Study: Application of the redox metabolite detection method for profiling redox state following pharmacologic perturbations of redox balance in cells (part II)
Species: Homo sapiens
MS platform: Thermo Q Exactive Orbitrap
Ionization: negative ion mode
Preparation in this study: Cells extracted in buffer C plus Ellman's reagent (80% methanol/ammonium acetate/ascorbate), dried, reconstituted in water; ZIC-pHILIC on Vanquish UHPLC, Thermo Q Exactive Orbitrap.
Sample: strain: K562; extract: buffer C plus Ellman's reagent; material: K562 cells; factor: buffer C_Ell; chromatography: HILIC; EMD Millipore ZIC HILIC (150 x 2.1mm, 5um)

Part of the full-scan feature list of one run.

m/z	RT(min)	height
347.026	13.56	3.5e5
185.091	13.56	1.3e5
223.088	13.56	1.2e5
136.965	13.56	7.5e4
285.038	13.56	6.3e4
121.030	13.60	1.1e6
94.981	13.60	1.0e6
229.959	13.60	2.3e5
203.089	13.60	7.6e4
263.081	13.60	7.5e4
153.113	13.60	6.9e4
128.035	13.63	7.1e5
159.528	13.63	1.9e5
216.052	13.63	1.8e5
110.025	13.63	1.1e5
146.046	13.63	9.1e4
483.986	13.63	6.7e4
490.126	13.63	6.2e4
342.045	13.65	8.2e5
240.052	13.65	5.0e5
462.005	13.65	1.5e5
663.117	13.65	8.1e4
440.022	13.67	2.6e5
364.027	13.67	2.2e5
127.004	13.67	1.7e5
358.010	13.67	7.7e4
144.111	13.67	5.9e4
337.042	13.67	5.7e4
386.009	13.71	6.2e4
168.082	13.74	1.2e5
421.227	13.74	8.3e4
224.916	13.78	9.9e4
121.030	13.85	8.6e5
315.046	13.89	1.1e5
301.051	13.89	9.1e4
231.948	13.89	5.7e4
341.193	13.91	6.5e4
235.079	13.92	2.0e5
279.069	13.92	5.9e4
295.034	13.94	6.0e4
293.064	13.96	4.5e5
115.004	13.96	2.1e5
91.022	14.00	8.5e5
129.019	14.00	5.8e5
271.081	14.00	3.4e5
112.988	14.00	1.1e5
71.014	14.00	1.1e5
384.193	14.00	1.0e5
161.046	14.00	8.9e4
196.090	14.00	7.9e4
163.062	14.00	7.5e4
131.035	14.00	6.9e4
565.154	14.00	6.7e4
83.014	14.00	5.8e4
128.035	14.03	6.9e5
115.077	14.03	3.2e5
174.017	14.03	7.3e4
761.391	14.03	6.0e4
565.294	14.07	3.4e5
173.096	14.07	3.4e5
178.060	14.07	3.0e5
815.403	14.07	1.1e5
173.094	14.07	9.1e4
188.020	14.07	8.8e4
223.029	14.07	7.6e4
173.165	14.07	6.1e4
619.308	14.11	5.8e5
73.030	14.11	3.7e5
717.426	14.11	3.2e5
87.009	14.11	2.5e5
719.401	14.11	1.3e5
173.115	14.11	1.2e5
127.999	14.11	1.1e5
739.408	14.11	9.4e4
173.092	14.11	7.4e4
563.298	14.11	7.0e4
892.540	14.11	6.2e4
870.560	14.11	5.7e4
370.203	14.14	3.2e5
135.030	14.14	3.0e5
101.024	14.14	2.4e5
114.056	14.14	1.3e5
557.306	14.14	9.1e4
131.088	14.14	7.6e4
733.391	14.14	6.9e4
913.519	14.14	6.6e4
77.274	14.14	6.4e4
143.035	14.14	5.7e4
174.102	14.18	7.6e5
237.125	14.18	4.3e5
154.062	14.18	3.3e5
183.113	14.18	3.1e5
169.099	14.18	2.7e5
145.014	14.18	2.5e5
129.092	14.18	1.8e5
869.557	14.18	1.7e5
170.997	14.18	1.2e5
239.140	14.18	1.1e5
213.085	14.18	9.2e4
967.535	14.18	8.6e4
294.135	14.18	7.8e4
132.080	14.18	6.4e4
190.036	14.18	6.4e4
566.297	14.18	6.2e4
348.221	14.21	4.2e5
173.097	14.21	3.3e5
293.176	14.21	3.0e5
235.122	14.21	2.7e5
433.175	14.21	2.0e5
559.276	14.21	2.0e5
891.539	14.21	1.8e5
755.375	14.21	9.4e4
531.336	14.21	8.3e4
629.271	14.21	7.3e4
469.152	14.21	6.8e4
173.044	14.21	6.7e4
131.078	14.21	6.1e4
253.145	14.21	5.9e4
793.421	14.21	5.6e4
543.313	14.23	2.3e5
445.194	14.25	3.6e5
385.163	14.25	1.6e5
620.311	14.25	1.3e5
641.291	14.25	1.3e5
112.052	14.25	1.1e5
177.029	14.25	7.3e4
347.122	14.25	5.8e4
135.971	14.29	1.5e5
205.160	14.29	7.5e4
251.094	14.32	2.3e5
229.062	14.36	2.5e5
467.176	14.36	1.5e5
391.181	14.39	2.2e5
407.145	14.39	8.6e4
489.158	14.43	1.0e5
94.993	14.47	3.4e5
235.079	14.47	2.4e5
253.077	14.47	5.8e4
391.041	14.47	5.7e4
329.072	14.47	5.7e4
301.051	14.50	1.3e5
172.958	14.50	8.1e4
161.009	14.50	6.5e4
315.046	14.54	1.2e5
337.028	14.54	6.7e4
295.034	14.56	7.7e4
279.069	14.58	7.2e4
213.982	14.61	5.3e5
96.970	14.68	7.0e5
187.120	14.68	1.5e5
73.030	14.72	3.4e5
115.077	14.72	3.1e5
116.929	14.72	1.2e5
121.030	14.76	6.9e5
80.965	14.76	1.9e5
87.045	14.76	1.5e5
216.929	14.76	9.8e4
129.056	14.79	8.2e4
194.906	14.87	7.1e4
94.993	14.94	4.0e5
118.952	14.94	1.0e5
129.019	15.01	3.0e5
100.986	15.01	2.4e5
128.035	15.05	4.8e5
152.927	15.05	9.3e4
158.944	15.09	1.2e5
192.920	15.09	1.1e5
280.874	15.09	5.9e4
121.030	15.12	6.2e5
121.030	15.27	7.1e5
90.971	15.31	2.7e5
118.005	15.31	6.4e4
94.993	15.34	4.4e5
258.892	15.45	5.8e4
94.993	15.49	4.3e5
74.994	15.49	7.1e4
121.030	15.52	6.8e5
96.970	15.52	5.6e5
128.035	15.52	4.7e5
213.982	15.52	4.7e5
73.030	15.56	3.1e5
121.030	15.67	5.7e5
90.971	15.67	2.8e5
91.022	15.71	7.4e5
94.993	15.71	4.6e5
166.055	15.71	3.7e5
115.077	15.71	2.9e5
144.111	15.71	6.3e4
234.926	15.71	6.0e4
121.030	15.82	5.7e5
444.948	15.82	2.6e5
245.954	15.82	1.1e5
140.966	15.85	5.8e4
121.030	15.96	5.9e5
143.108	15.96	5.2e5
156.943	16.04	2.3e5
141.002	16.07	1.3e5
184.992	16.07	6.1e4
91.022	16.11	7.2e5
121.030	16.11	5.6e5
